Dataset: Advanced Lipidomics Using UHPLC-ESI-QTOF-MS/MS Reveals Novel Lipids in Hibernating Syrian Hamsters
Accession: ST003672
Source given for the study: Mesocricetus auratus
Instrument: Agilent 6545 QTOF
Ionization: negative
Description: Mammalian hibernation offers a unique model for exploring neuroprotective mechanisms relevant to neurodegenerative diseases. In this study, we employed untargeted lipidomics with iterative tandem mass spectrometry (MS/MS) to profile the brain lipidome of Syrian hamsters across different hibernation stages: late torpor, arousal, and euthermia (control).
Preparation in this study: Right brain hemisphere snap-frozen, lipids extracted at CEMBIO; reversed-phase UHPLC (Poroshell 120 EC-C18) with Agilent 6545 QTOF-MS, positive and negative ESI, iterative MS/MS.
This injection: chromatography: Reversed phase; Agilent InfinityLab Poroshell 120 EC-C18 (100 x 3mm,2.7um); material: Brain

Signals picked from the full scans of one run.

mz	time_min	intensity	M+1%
457.316	3.21	9.6e2	-
87.045	3.21	7.7e2	-
669.378	3.21	7.6e2	-
638.370	3.21	6.3e2	-
537.342	3.21	6.1e2	-
533.286	3.22	1.0e3	-
408.920	3.22	6.4e2	-
615.289	3.22	6.1e2	-
545.330	3.22	5.9e2	-
462.299	3.22	1.9e3	32
531.353	3.22	7.1e2	-
526.346	3.22	7.0e2	-
580.530	3.23	1.3e3	-
509.347	3.23	1.5e3	46
581.530	3.23	1.1e3	-
127.076	3.23	7.2e2	-
571.350	3.23	7.0e2	-
588.337	3.23	6.2e2	-
525.343	3.23	2.8e3	-
545.369	3.24	3.6e3	36
543.353	3.24	1.3e3	-
559.348	3.24	1.2e3	42
499.364	3.25	1.5e3	26
597.362	3.25	6.5e2	-
551.358	3.26	1.7e3	44
501.343	3.26	1.4e3	38
609.260	3.26	1.3e3	-
608.362	3.26	1.3e3	39
573.362	3.26	9.7e2	46
691.261	3.26	6.4e2	-
604.361	3.26	1.1e3	-
582.377	3.26	1.1e3	45
620.500	3.26	7.5e2	-
419.285	3.26	7.5e2	45
527.257	3.26	2.8e3	26
749.492	3.26	1.5e3	51
389.245	3.26	1.3e3	30
321.240	3.26	6.4e2	-
667.489	3.28	2.6e3	41
1202.249	3.28	2.1e3	52
701.557	3.28	1.8e3	55
507.416	3.28	1.7e3	33
687.541	3.28	1.5e3	50
377.236	3.28	1.2e3	35
403.246	3.28	1.1e3	-
485.247	3.28	1.1e3	-
347.257	3.29	1.4e3	-
366.226	3.29	1.1e3	-
831.494	3.29	1.0e3	64
576.331	3.29	9.8e2	-
594.341	3.29	7.0e2	-
483.209	3.29	6.2e2	-
913.496	3.29	5.8e2	-
689.538	3.29	2.1e3	52
606.376	3.29	9.3e2	-
517.336	3.29	8.6e2	-
567.249	3.29	7.8e2	-
914.501	3.29	6.0e2	-
477.298	3.31	1.7e3	40
527.358	3.32	1.5e3	39
697.577	3.32	7.1e2	-
463.327	3.32	6.1e2	-
563.335	3.32	7.5e2	-
475.342	3.33	2.2e3	29
489.320	3.33	8.1e2	-
577.351	3.35	7.3e2	-
981.517	3.35	6.4e2	63
491.336	3.35	2.1e3	37
413.304	3.35	7.7e2	-
415.319	3.35	7.6e2	-
151.995	3.36	1.6e3	-
481.315	3.36	1.1e3	-
608.555	3.36	8.2e2	46
585.364	3.37	1.2e3	40
360.267	3.37	5.9e2	-
324.290	3.37	2.8e3	36
480.311	3.38	3.2e3	-
503.319	3.38	1.3e3	31
963.508	3.38	7.7e2	44
577.371	3.38	5.9e2	-
520.311	3.38	7.5e2	-
524.432	3.39	1.0e3	31
608.391	3.39	7.6e2	47
525.379	3.39	6.4e2	-
585.509	3.41	2.9e3	-
397.275	3.41	1.5e3	-
377.267	3.41	1.2e3	-
441.278	3.41	1.1e3	-
374.275	3.41	7.0e2	-
601.351	3.41	6.2e2	-
422.274	3.41	6.1e2	-
613.540	3.41	2.6e3	49
375.272	3.41	2.2e3	-
395.278	3.41	1.2e3	-
376.275	3.41	1.0e3	-
680.413	3.41	7.6e2	-
423.271	3.41	7.0e2	-
599.525	3.42	1.7e3	37
612.528	3.42	1.6e3	-
947.513	3.42	7.1e2	-
586.513	3.42	1.1e3	-
552.330	3.42	7.9e2	-
590.349	3.43	5.9e2	-
401.301	3.43	1.5e3	-
564.330	3.44	1.6e3	33
597.360	3.44	1.1e3	35
546.320	3.44	3.1e3	27
338.268	3.44	1.3e3	-
646.333	3.44	7.5e2	42
566.345	3.44	8.1e2	54
652.382	3.44	6.9e2	55
596.356	3.45	3.6e3	-
666.397	3.45	8.0e2	-
513.379	3.46	5.9e2	-
413.291	3.46	2.4e3	33
664.380	3.46	2.0e3	36
965.522	3.46	5.8e2	-
684.387	3.46	8.0e2	52
353.270	3.46	6.8e2	-
387.275	3.46	6.8e2	-
395.315	3.47	1.4e3	-
634.372	3.47	1.1e3	38
746.383	3.47	7.6e2	-
670.330	3.48	1.4e3	38
447.310	3.48	9.5e2	-
509.307	3.48	7.1e2	42
588.328	3.48	2.9e3	32
614.323	3.48	6.6e2	-
660.349	3.48	7.6e2	-
585.326	3.48	7.6e2	43
610.372	3.49	2.6e3	38
578.346	3.49	1.8e3	-
516.338	3.49	1.5e3	-
752.333	3.49	7.8e2	35
553.335	3.49	7.0e2	49
560.336	3.49	1.5e3	36
834.337	3.49	6.5e2	-
441.263	3.50	6.0e2	-
579.348	3.50	7.6e2	-
468.281	3.51	9.6e2	-
403.318	3.51	9.0e2	-
816.468	3.51	6.6e2	-
327.290	3.51	7.2e2	-
611.525	3.52	8.0e2	-
265.147	3.52	1.1e3	-
495.367	3.53	6.5e2	-
700.418	3.53	6.0e2	-
422.274	3.53	1.9e3	-
441.276	3.53	1.3e3	-
698.403	3.53	9.8e2	52
339.199	3.53	3.9e3	27
615.366	3.53	1.2e3	52
394.281	3.53	1.1e3	-
355.266	3.53	1.1e3	-
613.541	3.54	2.6e3	-
319.231	3.54	2.2e3	19
396.279	3.54	1.9e3	-
413.234	3.54	1.9e3	25
409.242	3.54	1.6e3	33
726.318	3.54	1.6e3	31
667.532	3.54	1.6e3	43
325.275	3.54	1.5e3	36
297.152	3.54	1.3e3	-
687.538	3.54	9.7e2	-
353.305	3.54	7.8e2	-
531.268	3.54	7.2e2	-
666.297	3.54	7.2e2	-
502.291	3.54	6.4e2	-
585.509	3.55	3.6e3	-
644.315	3.55	2.9e3	40
511.350	3.55	2.0e3	-
374.275	3.55	1.8e3	-
326.187	3.55	1.1e3	-
808.321	3.55	1.0e3	41
608.392	3.55	9.7e2	48
351.251	3.55	9.6e2	-
886.508	3.55	8.1e2	-
659.546	3.55	7.9e2	50
707.545	3.56	2.4e3	45
391.232	3.56	2.3e3	26
1024.040	3.56	1.1e3	35
355.283	3.56	1.0e3	-
449.257	3.56	7.9e2	-
312.171	3.56	7.3e2	-
507.351	3.56	7.2e2	-
421.278	3.56	6.8e2	-
530.271	3.56	6.1e2	-
527.359	3.56	2.4e3	42
614.544	3.56	1.2e3	-
530.333	3.56	9.4e2	-
487.326	3.57	9.2e2	-
538.447	3.57	8.5e2	40
588.312	3.57	6.3e2	-
435.287	3.58	2.1e3	24
553.352	3.58	9.1e2	42
503.314	3.58	7.6e2	42
586.512	3.58	1.2e3	-
309.172	3.58	8.9e2	-
257.239	3.58	1.8e3	-
433.322	3.59	8.6e2	-
431.316	3.59	1.9e3	-
476.346	3.59	1.7e3	-
440.284	3.59	6.2e2	-
485.347	3.60	7.7e2	-
451.338	3.61	1.1e3	35
372.311	3.61	6.0e2	-
131.034	3.62	6.5e2	-
511.360	3.62	2.8e3	35
799.475	3.63	7.1e2	-
534.321	3.63	6.0e2	-
478.361	3.63	7.6e2	-
110.007	3.63	6.0e2	-
509.348	3.64	1.7e3	37
467.335	3.64	1.3e3	36
983.020	3.64	7.3e2	-
410.327	3.64	6.9e2	-
507.330	3.65	2.1e3	-
433.330	3.65	1.2e3	41
735.478	3.65	6.1e2	-
477.358	3.65	1.6e3	-
588.328	3.65	1.0e3	-
670.330	3.65	7.2e2	-
604.398	3.66	1.2e3	58
592.362	3.67	1.8e3	-
815.471	3.67	6.3e2	64
593.365	3.68	6.7e2	-
817.485	3.68	6.4e2	-
611.525	3.68	6.1e2	-
375.291	3.69	1.3e3	-
751.476	3.69	9.1e2	-
391.261	3.69	6.4e2	-
606.377	3.70	1.1e3	-
607.382	3.70	7.8e2	-
870.512	3.70	7.4e2	-
523.363	3.70	7.0e2	54
297.277	3.71	8.9e2	-
213.186	3.71	5.8e2	-
532.341	3.71	1.0e3	-
495.367	3.71	9.0e2	-
157.123	3.72	3.2e3	12
580.361	3.72	7.2e2	-
630.377	3.72	2.5e3	44
413.301	3.73	1.0e3	-
499.363	3.74	1.0e3	35
473.326	3.74	1.0e3	32
223.024	3.74	6.8e2	-
514.336	3.74	6.3e2	-
445.328	3.75	5.9e2	-
644.394	3.75	5.9e2	-
494.356	3.75	2.0e3	-
512.363	3.75	1.1e3	-
417.286	3.75	8.5e2	-
399.322	3.76	1.5e3	-
862.508	3.76	1.3e3	-
594.376	3.76	6.2e2	-
441.322	3.77	9.0e2	46
333.279	3.77	6.0e2	-
417.330	3.77	2.4e3	29
433.331	3.78	1.3e3	-
587.380	3.80	8.6e2	47
863.511	3.80	6.5e2	73
404.309	3.81	2.9e3	-
416.310	3.82	9.4e2	-
469.027	3.82	7.6e2	-
630.421	3.82	8.5e2	64
815.473	3.82	7.8e2	65
715.973	3.83	7.7e2	-
449.327	3.83	8.0e2	-
282.280	3.84	6.1e2	-
800.479	3.84	6.8e2	-
509.348	3.84	2.8e3	38
402.321	3.84	1.0e3	-
347.011	3.85	9.6e2	-
431.316	3.85	9.3e2	30
485.303	3.85	7.3e2	-
512.322	3.85	6.6e2	-
477.357	3.86	2.3e3	31
171.102	3.86	1.0e3	-
643.404	3.86	9.7e2	-
644.393	3.87	2.1e3	46
721.488	3.87	6.5e2	50
529.388	3.87	8.4e2	-
511.016	3.87	7.2e2	-
415.320	3.87	3.7e3	-
632.393	3.87	7.4e2	-
333.279	3.88	1.7e3	-
515.353	3.88	9.6e2	-
416.324	3.89	1.1e3	-
578.348	3.89	8.0e2	-
455.337	3.89	5.9e2	42
519.285	3.89	6.4e2	-
866.575	3.90	1.7e3	-
546.317	3.90	1.0e3	48
590.354	3.90	9.4e2	-
513.378	3.90	7.5e2	51
949.528	3.90	6.8e2	66
180.975	3.90	6.7e2	-
587.380	3.91	2.0e3	-
413.305	3.91	1.6e3	41
628.321	3.91	5.9e2	-
867.578	3.91	9.5e2	-
828.502	3.92	1.5e3	-
883.573	3.92	1.0e3	-
948.577	3.92	6.4e2	-
441.262	3.93	7.4e2	-
367.321	3.93	5.9e2	-
882.570	3.93	2.1e3	-
363.291	3.94	1.5e3	31
829.504	3.94	8.6e2	-
599.525	3.94	7.0e2	-
850.580	3.94	1.4e3	-
931.517	3.94	7.5e2	-
270.252	3.94	9.6e2	-
471.280	3.94	5.9e2	-
435.346	3.96	7.0e2	-
917.530	3.96	6.6e2	69
489.354	3.96	6.0e2	-
846.513	3.97	1.7e3	-
393.268	3.97	8.2e2	-
341.223	3.97	7.2e2	-
622.515	3.97	7.2e2	-
671.520	3.97	3.4e3	35
753.523	3.97	2.2e3	42
1204.265	3.97	2.1e3	46
379.253	3.97	1.8e3	-
349.273	3.97	1.4e3	29
509.432	3.97	1.4e3	36
487.262	3.97	1.1e3	-
693.277	3.97	7.4e2	-
405.260	3.97	7.4e2	-
473.265	3.97	6.9e2	-
423.295	3.97	6.5e2	-
571.261	3.97	6.1e2	-
536.339	3.97	6.1e2	-
703.573	3.98	3.4e3	49
719.617	3.98	3.1e3	47
689.557	3.98	2.6e3	54
844.497	3.98	1.9e3	-
391.261	3.98	1.8e3	23
368.242	3.98	1.6e3	27
835.526	3.98	1.6e3	49
421.298	3.98	1.2e3	-
737.482	3.98	7.6e2	-
541.369	3.98	7.2e2	-
479.373	4.00	2.4e3	33
611.276	4.00	1.8e3	38
613.374	4.00	1.4e3	-
614.383	4.00	1.0e3	-
811.630	4.00	1.0e3	39
847.516	4.00	9.2e2	62
699.593	4.00	7.5e2	-
512.359	4.00	7.4e2	-
475.342	4.01	3.6e3	33
590.355	4.01	1.9e3	-
610.578	4.01	1.8e3	-
735.611	4.01	8.3e2	-
563.336	4.01	6.6e2	-
451.340	4.03	1.3e3	32
933.533	4.03	8.0e2	65
435.342	4.03	7.1e2	-
589.405	4.04	1.2e3	45
527.394	4.04	1.0e3	40
832.530	4.04	8.3e2	-
553.373	4.04	7.9e2	-
394.330	4.04	6.9e2	-
359.294	4.04	1.2e3	-
478.361	4.04	6.7e2	-
983.019	4.04	8.7e2	-
373.295	4.05	3.6e3	32
435.347	4.05	6.7e2	-
786.494	4.06	6.6e2	-
429.319	4.06	6.0e2	-
318.279	4.07	8.1e2	-
407.281	4.07	1.5e3	-
340.285	4.09	7.0e2	-
729.588	4.09	1.1e3	-
555.288	4.09	8.4e2	-
619.567	4.09	6.9e2	-
375.289	4.09	6.0e2	-
545.369	4.10	1.1e3	-
637.291	4.10	7.2e2	-
172.998	4.10	6.2e2	-
717.570	4.10	1.8e3	53
715.572	4.10	1.4e3	59
997.013	4.10	8.1e2	-
408.273	4.10	6.7e2	-
417.276	4.10	6.2e2	-
473.286	4.10	1.7e3	32
369.301	4.10	1.5e3	-
183.102	4.10	9.2e2	-
730.590	4.10	8.2e2	40
517.298	4.10	6.8e2	-
468.282	4.11	2.0e3	-
491.356	4.11	1.6e3	39
407.272	4.11	2.0e3	-
412.343	4.12	2.6e3	-
309.173	4.12	7.1e2	-
509.347	4.13	1.7e3	40
628.398	4.13	6.5e2	-
383.316	4.13	1.2e3	-
